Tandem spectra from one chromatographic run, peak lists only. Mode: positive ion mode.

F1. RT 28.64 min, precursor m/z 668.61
(651.273,49); (650.280,79); (625.373,100); (624.123,21)
(622.364,23); (610.376,19); (609.146,17); (608.432,20)
(593.412,25); (569.965,16); (524.766,22); (517.436,15)
(513.415,18); (357.299,16)

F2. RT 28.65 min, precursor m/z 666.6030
(650.371,18); (649.289,65); (648.370,100); (639.176,31)
(622.233,43); (620.233,25); (610.084,30); (609.229,32)
(607.548,37); (602.334,18); (554.276,38); (521.341,26)
(448.368,19); (357.157,22)

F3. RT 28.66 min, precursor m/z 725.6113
(707.416,21); (701.477,6); (697.128,12); (683.159,15)
(665.245,7); (645.545,7); (583.203,6); (485.238,7)
(473.312,6); (472.137,9); (449.167,16); (445.339,14)
(431.052,100); (347.107,8)

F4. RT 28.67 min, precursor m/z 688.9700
(671.263,100); (670.191,73); (647.575,19); (642.628,24)
(630.401,22); (614.507,23); (584.962,18); (576.205,17)
(507.857,15); (461.498,14); (443.147,20); (430.435,15)
(384.243,17); (333.021,15)

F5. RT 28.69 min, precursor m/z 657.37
(657.375,100); (640.458,5); (639.397,9); (638.525,4)
(637.974,2); (630.394,2); (628.965,2); (621.602,2)
(614.465,2); (613.698,3); (611.191,3); (529.322,3)
(413.296,2); (385.230,3)

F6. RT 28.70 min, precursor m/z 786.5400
(769.335,9); (768.516,48); (758.452,12); (744.019,11)
(743.207,16); (742.199,10); (684.244,10); (663.181,100)
(658.196,11); (640.288,13); (624.724,9); (607.366,10)
(591.585,8); (519.172,9)

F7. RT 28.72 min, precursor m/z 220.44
(204.960,26); (204.051,50); (203.017,87); (202.041,100)
(193.026,20); (192.010,33); (179.116,41); (178.036,48)
(177.035,33); (176.200,22); (175.076,17); (174.107,19)
(162.081,23); (150.173,19)

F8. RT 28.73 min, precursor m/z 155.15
(137.052,8); (126.891,3); (113.841,35); (112.953,3)
(72.888,100)

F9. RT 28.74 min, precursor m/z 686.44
(669.296,26); (668.418,100); (667.238,26); (658.434,24)
(657.731,38); (649.643,42); (643.252,23); (641.228,21)
(640.442,46); (569.456,19); (525.444,25); (497.393,21)
(365.035,19); (306.154,31)

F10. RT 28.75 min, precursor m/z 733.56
(716.474,14); (715.233,100); (697.397,13); (689.801,13)
(687.671,12); (673.390,16); (557.343,11); (552.831,11)
(535.383,12); (465.169,11); (458.399,12); (413.114,13)
(407.011,14); (362.246,11)

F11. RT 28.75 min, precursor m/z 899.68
(881.702,100); (880.958,39); (837.727,25); (831.562,21)
(831.019,24); (745.259,25); (718.215,57); (650.988,28)
(642.779,26); (639.265,30); (584.854,30); (427.412,32)
(397.231,21); (347.171,24)

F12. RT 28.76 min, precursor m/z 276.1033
(261.019,13); (259.084,23); (258.087,100); (257.049,15)
(247.972,34); (246.275,18); (234.110,14); (233.234,13)
(232.059,18); (231.167,15); (230.148,23); (217.133,27)
(216.076,24); (202.099,16)

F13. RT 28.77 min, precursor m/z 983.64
(965.356,44); (939.593,89); (904.324,66); (807.307,55)
(700.564,66); (667.517,80); (596.968,46); (542.262,46)
(538.333,57); (429.934,46); (428.674,46); (355.369,44)
(329.959,90); (326.299,100)

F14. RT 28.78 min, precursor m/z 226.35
(211.980,31); (211.094,37); (209.088,66); (208.193,100)
(199.122,39); (198.073,43); (196.110,19); (185.060,26)
(184.047,69); (183.004,20); (180.056,18); (170.153,23)
(167.199,36); (158.827,70)

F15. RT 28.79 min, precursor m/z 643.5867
(626.475,28); (625.304,100); (616.324,14); (615.138,14)
(605.284,14); (600.375,19); (599.385,47); (597.121,22)
(584.210,26); (582.212,17); (575.250,18); (561.347,18)
(515.100,17); (362.400,17)

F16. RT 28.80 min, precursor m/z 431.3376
(414.126,14); (413.234,100); (403.108,3); (390.112,4)
(388.148,3); (387.266,6); (386.197,3); (385.226,3)
(373.170,3); (363.085,3)

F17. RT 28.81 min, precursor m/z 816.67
(798.440,31); (788.655,16); (776.295,18); (774.487,23)
(772.346,10); (758.473,100); (757.068,19); (726.412,32)
(649.127,19); (562.282,15); (555.265,11); (539.614,10)
(492.419,18); (468.938,11)

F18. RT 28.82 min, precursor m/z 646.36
(629.056,15); (628.292,100); (627.421,18); (604.218,10)
(603.473,17); (602.356,11); (585.088,26); (578.002,10)
(536.331,12); (468.326,10); (414.130,11); (389.216,12)
(333.123,11); (281.202,10)

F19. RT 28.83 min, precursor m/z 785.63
(767.483,40); (766.746,24); (765.000,19); (743.592,100)
(741.491,23); (739.309,21); (727.613,42); (701.453,20)
(683.450,25); (682.853,35); (656.595,23); (621.486,21)
(507.324,24); (489.365,53)

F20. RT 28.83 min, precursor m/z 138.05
(123.143,9); (119.907,26); (117.118,6); (110.861,47)
(109.902,80); (96.877,100); (95.981,70); (81.902,8)
(68.930,4); (55.961,10)

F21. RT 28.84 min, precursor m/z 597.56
(580.292,38); (579.776,32); (579.201,100); (569.291,19)
(561.393,25); (554.286,79); (553.403,29); (552.289,28)
(551.348,65); (537.112,22); (525.258,18); (517.235,22)
(437.149,19); (429.110,30)

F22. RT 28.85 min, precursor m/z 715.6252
(698.359,69); (697.716,100); (696.997,94); (672.604,57)
(670.224,43); (668.969,42); (657.336,66); (634.430,41)
(632.093,39); (587.562,41); (545.314,36); (512.246,35)
(511.453,35); (374.203,32)

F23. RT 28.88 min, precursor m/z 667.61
(650.178,100); (649.113,71); (640.511,23); (639.347,32)
(631.548,27); (623.268,42); (622.296,23); (621.311,27)
(611.432,25); (592.939,30); (522.081,26); (521.201,22)
(507.362,24); (357.045,27)

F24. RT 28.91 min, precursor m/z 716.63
(699.304,34); (698.403,100); (688.219,21); (670.257,17)
(653.025,15); (645.561,16); (636.317,17); (572.155,15)
(566.143,21); (511.463,17); (491.309,23); (488.505,18)
(460.262,19); (343.250,18)

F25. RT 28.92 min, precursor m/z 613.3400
(595.197,100); (594.377,17); (586.336,12); (585.458,20)
(577.260,17); (570.013,28); (569.371,25); (567.213,13)
(556.750,17); (552.476,12); (541.124,15); (497.435,12)
(446.008,13); (283.264,12)

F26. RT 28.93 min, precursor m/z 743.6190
(743.629,82); (726.359,62); (725.808,39); (725.288,100)
(707.576,30); (706.702,27); (701.566,28); (699.773,22)
(686.262,32); (685.268,38); (683.490,33); (674.956,21)
(603.187,23); (415.364,40)

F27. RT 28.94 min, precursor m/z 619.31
(602.357,4); (601.392,5); (591.375,4); (575.252,9)
(574.521,3); (539.305,17); (500.372,21); (499.372,100)

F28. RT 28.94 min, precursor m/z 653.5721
(653.572,100); (637.243,6); (636.234,20); (618.201,6)
(610.245,4); (595.301,5); (586.761,4); (580.343,4)
(407.118,4); (401.028,3); (383.187,14); (369.248,4)
(355.281,3); (290.268,4)

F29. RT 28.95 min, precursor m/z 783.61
(765.365,100); (723.755,17); (677.216,20); (663.350,18)
(655.237,19); (642.484,19); (593.261,25); (573.218,20)
(530.760,21); (487.135,23); (459.522,30); (401.112,35)
(393.177,39); (333.305,23)

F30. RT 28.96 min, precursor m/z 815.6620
(778.922,10); (775.207,26); (773.393,100); (770.510,26)
(757.545,73); (756.953,15); (755.238,14); (752.343,12)
(687.481,24); (630.465,10); (625.487,10); (441.299,12)
(390.973,11); (315.231,10)

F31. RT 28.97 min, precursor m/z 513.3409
(496.146,48); (495.257,100); (486.317,13); (470.183,33)
(469.193,37); (467.014,17); (456.441,12); (454.094,12)
(444.959,36); (442.261,13); (441.276,63); (387.374,13)
(295.273,12); (240.987,12)

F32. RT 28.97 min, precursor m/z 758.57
(740.808,88); (740.207,96); (715.056,88); (714.096,100)
(654.266,51); (639.258,74); (611.068,53); (598.281,71)
(590.357,79); (511.171,55); (432.112,71); (424.208,51)
(404.049,86); (365.159,53)

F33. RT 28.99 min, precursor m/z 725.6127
(709.152,14); (708.503,18); (690.567,10); (682.551,11)
(680.332,12); (600.440,18); (594.343,13); (531.046,14)
(450.116,9); (449.035,18); (445.238,9); (431.948,100)
(430.965,62); (367.131,10)

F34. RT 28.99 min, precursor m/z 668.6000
(651.468,100); (650.356,78); (641.399,34); (640.132,23)
(632.781,31); (625.381,26); (624.335,59); (623.273,31)
(613.328,21); (609.255,23); (588.452,24); (587.943,25)
(583.115,38); (507.161,22)

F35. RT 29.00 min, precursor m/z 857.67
(839.389,22); (815.431,100); (813.658,31); (801.478,18)
(797.519,18); (789.312,15); (757.328,27); (729.612,16)
(625.136,15); (569.471,27); (483.150,25); (432.258,14)
(429.355,20); (322.099,16)

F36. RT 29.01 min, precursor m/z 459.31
(442.248,70); (441.208,100); (440.181,14); (432.186,13)
(431.321,17); (423.300,14); (418.124,13); (416.230,35)
(415.237,16); (414.403,11); (413.159,20); (401.279,16)
(359.365,12); (344.967,11)

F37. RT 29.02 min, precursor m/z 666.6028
(649.441,100); (648.901,31); (648.309,81); (631.247,34)
(622.354,54); (610.313,55); (608.574,31); (607.397,43)
(604.363,25); (598.010,23); (563.389,25); (520.281,32)
(507.184,29); (434.291,25)

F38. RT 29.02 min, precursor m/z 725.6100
(707.191,15); (682.436,6); (643.492,4); (597.281,3)
(547.275,3); (491.308,3); (449.178,9); (445.332,5)
(431.020,100); (389.212,7); (385.344,3); (366.062,3)
(360.695,5)

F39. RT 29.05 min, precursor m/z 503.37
(487.144,96); (486.117,55); (485.063,100); (475.042,14)
(461.280,17); (460.353,23); (459.119,41); (457.232,17)
(445.151,12); (441.342,14); (375.212,10); (249.001,10)
(207.150,15); (193.015,14)

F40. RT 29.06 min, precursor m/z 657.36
(639.948,32); (639.288,100); (638.453,38); (613.372,32)
(597.013,19); (569.425,16); (530.301,18); (521.023,25)
(481.229,14); (470.746,14); (463.391,16); (421.343,14)
(370.198,17); (325.117,16)

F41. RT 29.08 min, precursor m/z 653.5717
(635.303,100); (609.575,24); (607.201,23); (585.219,19)
(565.086,30); (401.235,23); (389.221,21); (383.290,99)
(369.420,35); (355.165,24); (333.019,29); (321.116,23)
(219.119,21); (200.882,25)

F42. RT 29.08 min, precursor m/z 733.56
(733.554,100); (715.335,71); (705.369,29); (689.390,63)
(676.450,23); (673.372,32); (665.233,47); (586.692,21)
(563.592,23); (559.608,23); (494.972,25); (457.303,24)
(445.116,23); (333.132,27)

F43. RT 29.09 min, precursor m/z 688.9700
(671.298,78); (670.517,100); (669.953,39); (653.465,27)
(645.096,51); (644.328,77); (643.227,39); (628.258,30)
(599.320,33); (535.328,29); (519.334,61); (474.893,33)
(453.250,33); (373.108,32)

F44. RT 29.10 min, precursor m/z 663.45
(646.270,4); (645.286,12); (619.357,3); (607.186,100)
(603.497,6); (583.554,5); (551.286,56); (550.741,5)
(544.403,22); (543.450,78); (495.269,4)

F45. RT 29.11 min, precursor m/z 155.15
(138.097,5); (137.094,6); (127.152,5); (113.117,5)
(72.943,100)

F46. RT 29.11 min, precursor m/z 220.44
(205.145,25); (204.039,50); (203.081,100); (202.001,74)
(193.114,15); (191.953,26); (191.151,14); (179.029,41)
(178.009,46); (177.004,15); (176.013,15); (164.047,23)
(163.119,22); (162.034,14)

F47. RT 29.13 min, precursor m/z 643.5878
(626.191,100); (625.191,78); (615.232,51); (607.211,26)
(600.357,32); (599.277,27); (585.272,41); (582.276,28)
(553.283,29); (544.403,48); (497.148,26); (470.484,32)
(457.444,28); (312.222,33)

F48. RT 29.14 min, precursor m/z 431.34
(414.152,24); (413.217,100); (404.106,3); (403.216,4)
(389.294,5); (388.208,9); (387.180,9); (385.142,4)
(371.961,6); (371.157,4); (357.166,4); (330.709,3)
(314.144,4)

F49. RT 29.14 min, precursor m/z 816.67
(800.609,17); (798.395,15); (774.255,39); (758.907,11)
(758.362,100); (725.581,18); (670.560,11); (637.397,13)
(561.258,12); (549.361,23); (518.360,16); (494.281,24)
(450.048,16); (369.280,12)

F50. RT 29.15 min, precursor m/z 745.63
(729.613,29); (727.209,100); (702.477,68); (701.458,54)
(699.766,33); (696.981,23); (685.328,23); (665.066,24)
(663.363,30); (617.293,52); (570.135,24); (489.155,35)
(398.167,42); (316.199,56)

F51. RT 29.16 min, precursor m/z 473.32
(456.129,6); (455.190,11); (454.246,5); (431.271,32)
(430.361,4); (429.329,4); (428.263,3); (417.188,100)
(413.330,28); (361.180,19)

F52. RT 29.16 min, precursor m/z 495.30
(478.235,28); (477.228,100); (467.209,27); (465.514,14)
(462.981,14); (459.008,15); (451.218,59); (448.933,11)
(437.020,24); (436.106,33); (427.079,20); (410.291,10)
(395.074,12); (393.156,10)

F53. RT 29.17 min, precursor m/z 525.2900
(515.991,11); (508.401,30); (507.137,100); (506.000,25)
(497.395,21); (496.340,9); (495.246,15); (482.255,36)
(481.280,36); (480.186,14); (479.159,15); (467.905,11)
(425.319,15); (384.178,10)

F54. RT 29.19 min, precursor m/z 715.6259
(698.420,64); (697.271,100); (671.402,47); (668.982,34)
(657.636,49); (596.602,34); (595.227,27); (579.301,26)
(573.028,35); (557.311,42); (481.181,28); (392.929,40)
(363.325,28); (362.304,34)

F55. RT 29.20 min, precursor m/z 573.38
(556.206,93); (555.243,88); (546.163,26); (537.349,40)
(531.080,100); (530.187,33); (529.349,68); (528.315,25)
(517.073,29); (513.152,58); (512.281,27); (501.547,32)
(489.399,67); (446.918,24)

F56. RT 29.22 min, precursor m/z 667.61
(650.290,45); (649.202,100); (639.394,20); (636.409,38)
(626.377,24); (620.865,37); (609.169,31); (603.024,19)
(554.161,19); (446.182,19); (372.113,24); (368.048,22)
(360.905,21); (293.269,19)

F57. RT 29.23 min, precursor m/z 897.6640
(856.051,100); (853.487,76); (843.200,44); (760.885,40)
(723.055,45); (644.615,36); (548.310,41); (539.434,48)
(527.104,60); (524.562,49); (503.280,51); (487.563,51)
(460.287,40); (421.324,46)

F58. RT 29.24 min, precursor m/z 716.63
(698.787,100); (698.277,33); (688.970,23); (673.291,35)
(671.585,23); (670.822,23); (616.020,24); (596.595,25)
(591.403,22); (587.357,20); (547.258,19); (514.477,18)
(480.242,27); (399.476,19)

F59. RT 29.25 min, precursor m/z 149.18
(134.910,6); (131.916,35); (127.871,15); (125.048,4)
(121.969,11); (120.958,34); (107.872,100); (107.025,35)
(81.010,6); (66.946,22)

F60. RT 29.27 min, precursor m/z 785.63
(767.699,52); (767.184,100); (749.231,40); (743.551,95)
(741.445,28); (727.575,93); (725.555,31); (683.338,83)
(682.545,39); (657.515,29); (497.138,28); (467.556,25)
(430.707,37); (366.043,19)

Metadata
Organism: Ircinia campana
MS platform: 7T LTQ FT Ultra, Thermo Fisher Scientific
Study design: Dissolved organic matter in reef seawater was profiled to test how sponge metabolism changes its composition. Seawater entering (inhalant) and exiting (exhalent) two Caribbean sponge species was compared with off reef seawater.
Setting: near-shore hard bottom reef
Material: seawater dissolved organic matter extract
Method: reverse phase LC, positive ESI, FT-ICR
Treatment: exhalent seawater
Dataset: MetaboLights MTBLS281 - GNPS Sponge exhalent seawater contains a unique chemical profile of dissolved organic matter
